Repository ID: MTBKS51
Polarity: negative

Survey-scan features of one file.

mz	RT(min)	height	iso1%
564.120	8.11	1.1e1	-
112.986	8.11	9.1e0	-
205.843	8.11	5.1e0	-
145.933	8.13	1.5e1	-
146.889	8.13	5.1e0	-
562.105	8.14	2.8e1	-
183.019	8.14	1.4e1	-
114.939	8.15	1.7e1	-
206.978	8.15	1.5e1	-
178.977	8.15	9.1e0	-
159.865	8.15	8.3e0	-
146.939	8.16	1.2e1	-
157.865	8.16	8.1e0	-
127.871	8.17	1.9e1	-
170.838	8.17	9.1e0	-
143.939	8.17	4.1e0	-
172.832	8.18	8.1e0	-
134.905	8.18	6.1e0	-
150.910	8.18	5.1e0	-
100.934	8.19	2.1e1	-
103.924	8.21	1.6e1	-
563.106	8.22	2.4e1	-
162.845	8.22	1.2e1	-
125.932	8.22	1.2e1	-
160.844	8.24	1.4e1	-
562.102	8.24	2.8e1	-
127.874	8.24	1.9e1	-
135.902	8.24	9.9e0	-
122.894	8.25	7.1e0	-
146.943	8.26	1.6e1	-
129.869	8.27	6.1e0	-
206.978	8.28	2.0e1	-
134.895	8.29	1.6e1	-
118.996	8.29	1.0e1	-
103.920	8.30	1.6e1	-
178.981	8.30	9.1e0	-
225.897	8.30	4.8e0	-
164.838	8.30	6.1e0	-
547.373	8.31	3.0e0	-
141.873	8.33	5.8e0	-
112.981	8.34	6.3e0	-
115.922	8.35	3.8e1	-
117.929	8.35	2.4e1	-
160.844	8.35	1.5e1	-
272.803	8.35	7.1e0	-
197.858	8.35	5.1e0	-
195.814	8.35	9.1e0	-
125.929	8.36	1.1e1	-
144.934	8.36	7.9e0	-
122.894	8.36	7.1e0	-
173.873	8.39	8.1e0	-
162.989	8.40	1.1e1	-
178.985	8.42	8.1e0	-
1013.453	8.42	3.0e0	-
103.921	8.43	1.5e1	-
160.849	8.43	1.1e1	-
123.902	8.43	9.1e0	-
187.853	8.43	7.1e0	-
125.876	8.44	4.0e1	-
190.938	8.44	7.6e0	-
104.929	8.44	3.0e0	-
137.011	8.45	4.2e1	-
127.869	8.46	2.0e1	-
118.932	8.46	1.6e1	-
170.838	8.47	1.1e1	-
162.841	8.47	1.0e1	-
153.880	8.47	9.1e0	-
206.970	8.48	1.3e1	-
100.935	8.50	2.2e1	-
162.983	8.50	1.0e1	-
125.933	8.51	1.5e1	-
118.929	8.51	1.4e1	-
173.873	8.52	1.3e1	-
101.941	8.52	1.2e1	-
135.906	8.52	9.1e0	-
118.902	8.52	4.1e0	-
172.837	8.53	1.0e1	-
179.850	8.53	8.1e0	-
186.869	8.54	4.1e0	-
176.865	8.54	4.1e0	-
117.933	8.55	2.4e1	-
134.989	8.55	7.5e0	-
187.851	8.55	5.1e0	-
142.883	8.55	3.0e0	-
123.888	8.55	3.0e0	-
144.921	8.56	1.1e1	-
157.866	8.56	8.1e0	-
186.869	8.56	4.1e0	-
106.992	8.56	3.0e0	-
112.984	8.57	5.1e0	-
746.523	8.57	4.1e0	-
127.872	8.57	2.2e1	-
114.938	8.57	1.3e1	-
405.265	8.57	4.1e0	-
146.890	8.57	3.0e0	-
151.874	8.58	3.0e0	-
531.691	8.58	2.0e0	-
501.727	8.60	2.0e0	-
162.984	8.62	1.2e1	-
146.937	8.62	1.2e1	-
136.891	8.62	1.0e1	-
217.865	8.63	1.3e1	-
195.815	8.63	8.8e0	-
199.804	8.63	8.1e0	-
206.976	8.63	1.5e1	-
143.990	8.64	5.1e0	-
262.860	8.65	1.0e1	-
122.894	8.66	8.1e0	-
190.929	8.66	5.1e0	-
106.991	8.66	4.1e0	-
118.928	8.67	1.1e1	-
134.897	8.68	1.5e1	-
151.880	8.68	1.0e1	-
146.944	8.68	1.0e1	-
112.986	8.68	7.1e0	-
164.844	8.68	5.1e0	-
178.875	8.68	3.0e0	-
577.120	8.68	5.1e0	-
160.893	8.68	3.8e0	-
511.260	8.68	3.6e0	-
162.847	8.70	1.4e1	-
762.623	8.70	2.0e0	-
123.902	8.71	7.1e0	-
405.270	8.71	5.6e0	-
114.939	8.72	1.3e1	-
103.921	8.73	1.5e1	-
174.879	8.73	1.3e1	-
670.600	8.73	3.0e0	-
102.953	8.74	2.9e1	-
127.868	8.74	2.1e1	-
527.730	8.74	2.0e0	-
178.984	8.74	1.1e1	-
134.992	8.75	1.2e1	-
187.985	8.75	6.1e0	-
345.811	8.75	3.0e0	-
100.935	8.76	2.2e1	-
160.847	8.76	1.8e1	-
217.857	8.76	6.1e0	-
117.934	8.77	2.4e1	-
207.844	8.77	1.0e1	-
141.872	8.77	9.1e0	-
157.863	8.77	6.7e0	-
146.940	8.78	1.6e1	-
168.995	8.78	3.0e0	-
174.883	8.79	9.1e0	-
118.992	8.79	7.1e0	-
648.046	8.79	2.0e0	-
601.321	8.79	2.0e0	-
145.933	8.79	1.1e1	-
127.874	8.80	2.7e1	-
137.012	8.81	4.2e1	-
118.996	8.81	1.0e1	-
160.842	8.82	1.5e1	-
103.925	8.82	1.3e1	-
170.836	8.82	1.0e1	-
447.145	8.82	9.1e0	-
112.989	8.82	5.1e0	-
218.875	8.83	8.1e0	-
143.943	8.83	3.0e0	-
926.382	8.83	2.0e0	-
136.892	8.84	8.6e0	-
175.873	8.84	2.0e0	-
183.015	8.85	1.3e1	-
708.125	8.85	3.0e0	-
143.868	8.86	9.1e0	-
125.932	8.88	1.4e1	-
114.937	8.88	1.1e1	-
144.921	8.88	1.0e1	-
123.904	8.88	6.3e0	-
117.930	8.89	2.0e1	-
162.985	8.89	1.5e1	-
134.994	8.90	8.7e0	-
216.866	8.90	6.1e0	-
199.807	8.91	8.1e0	-
134.898	8.92	2.1e1	-
103.925	8.92	1.5e1	-
208.826	8.92	5.1e0	-
137.011	8.93	4.3e1	-
118.935	8.95	6.1e0	-
198.867	8.95	4.1e0	-
173.874	8.96	9.1e0	-
648.050	8.96	7.1e0	-
528.097	8.96	1.0e1	-
162.980	8.96	8.1e0	-
164.848	8.96	5.1e0	-
647.351	8.97	1.2e1	-
510.040	8.98	1.6e1	-
117.925	8.98	1.6e1	-
628.012	8.98	5.1e0	-
136.917	8.98	3.9e0	-
100.934	9.00	2.8e1	-
125.933	9.00	1.4e1	-
123.908	9.01	8.1e0	-
153.874	9.01	5.5e0	-
188.899	9.02	5.1e0	-
145.939	9.03	1.2e1	-
678.012	9.03	5.1e0	-
118.931	9.04	1.1e1	-
136.895	9.05	1.2e1	-
195.810	9.06	8.1e0	-
